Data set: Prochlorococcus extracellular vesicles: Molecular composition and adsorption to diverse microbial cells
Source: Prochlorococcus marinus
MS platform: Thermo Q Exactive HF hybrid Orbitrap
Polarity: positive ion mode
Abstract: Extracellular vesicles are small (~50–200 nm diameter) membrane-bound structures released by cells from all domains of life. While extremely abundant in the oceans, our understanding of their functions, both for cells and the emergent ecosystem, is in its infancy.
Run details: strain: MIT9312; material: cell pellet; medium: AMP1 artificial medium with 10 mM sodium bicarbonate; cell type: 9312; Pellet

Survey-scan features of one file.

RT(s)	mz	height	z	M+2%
1342	374.857	4.6e5	-	-
1342	466.842	4.1e5	-	-
1342	126.103	3.8e5	-	-
1342	151.098	2.9e5	-	-
1342	87.092	2.4e5	-	-
1342	652.758	1.9e5	-	-
1342	480.822	1.9e5	-	-
1342	243.948	1.8e5	-	-
1342	545.831	7.4e4	-	-
1343	166.097	2.4e5	-	-
1343	442.863	2.3e5	-	-
1343	99.092	1.5e5	-	-
1344	129.332	3.4e5	-	-
1344	532.814	2.2e5	-	-
1344	186.912	1.6e5	-	-
1344	253.924	7.7e4	-	-
1345	544.829	5.4e5	-	-
1345	226.904	2.5e5	-	-
1345	182.140	2.3e5	-	-
1345	89.072	1.9e5	-	-
1345	332.869	1.5e5	-	-
1346	610.804	4.5e5	-	-
1346	465.846	4.5e5	-	-
1346	438.865	4.1e5	-	-
1346	292.876	3.2e5	-	-
1346	360.896	3.1e5	-	-
1346	478.858	1.8e5	-	-
1346	743.750	1.5e5	-	-
1346	586.786	1.4e5	-	-
1346	266.897	7.9e4	-	-
1346	189.025	7.3e4	-	-
1347	280.923	5.0e5	-	-
1347	173.078	1.7e5	-	-
1348	572.807	3.1e5	-	-
1348	571.811	2.1e5	-	-
1350	277.098	9.5e4	-	-
1351	234.077	4.0e5	-	-
1351	360.923	3.8e5	-	-
1351	213.939	2.0e5	-	-
1351	283.910	1.1e5	-	-
1352	780.836	4.7e5	-	-
1352	854.795	4.5e5	-	-
1352	444.905	3.5e5	-	-
1352	546.794	2.6e5	-	-
1352	686.330	2.3e5	-	-
1352	134.071	2.0e5	-	-
1352	212.033	1.2e5	-	-
1352	258.941	1.1e5	-	-
1352	579.866	8.9e4	-	-
1353	210.943	4.2e5	-	-
1353	129.030	2.6e5	-	-
1353	762.834	2.2e5	-	-
1353	128.876	1.4e5	-	-
1354	874.304	4.3e5	-	-
1354	129.332	3.7e5	-	-
1355	770.312	5.3e5	-	-
1355	541.819	4.9e5	-	-
1355	832.814	3.1e5	-	-
1355	249.965	2.7e5	-	-
1355	868.799	2.0e5	-	-
1356	253.932	5.5e5	-	-
1356	510.888	4.6e5	-	-
1356	645.811	4.4e5	-	-
1356	594.870	3.9e5	-	-
1356	422.885	3.3e5	-	-
1356	704.780	2.9e5	-	-
1356	132.003	2.2e5	-	-
1356	847.249	2.1e5	-	-
1356	675.340	1.0e5	-	-
1356	532.833	4.3e5	-	-
1356	726.762	4.0e5	-	-
1356	364.905	3.5e5	-	-
1356	740.817	3.3e5	-	-
1356	728.823	2.8e5	-	-
1356	603.818	2.8e5	-	-
1356	825.268	2.6e5	-	-
1356	568.842	2.6e5	-	-
1356	834.786	2.3e5	-	-
1356	898.259	2.2e5	-	-
1356	878.251	1.4e5	-	-
1356	788.761	1.3e5	-	-
1356	710.286	1.1e5	-	-
1357	781.304	6.1e5	-	-
1357	857.739	5.0e5	-	-
1357	634.818	4.8e5	-	-
1357	888.741	4.3e5	-	-
1357	444.905	3.4e5	-	-
1357	462.878	3.0e5	-	-
1357	748.332	2.8e5	-	-
1357	712.259	2.7e5	2	-
1357	644.339	2.2e5	-	-
1357	730.294	1.3e5	-	-
1357	189.025	1.3e5	-	-
1357	506.835	1.1e5	-	-
1357	99.092	1.1e5	-	-
1357	210.957	8.7e4	-	-
1358	638.834	3.7e5	-	-
1358	575.293	3.7e5	-	-
1358	612.838	3.7e5	-	-
1358	849.222	3.5e5	2	-
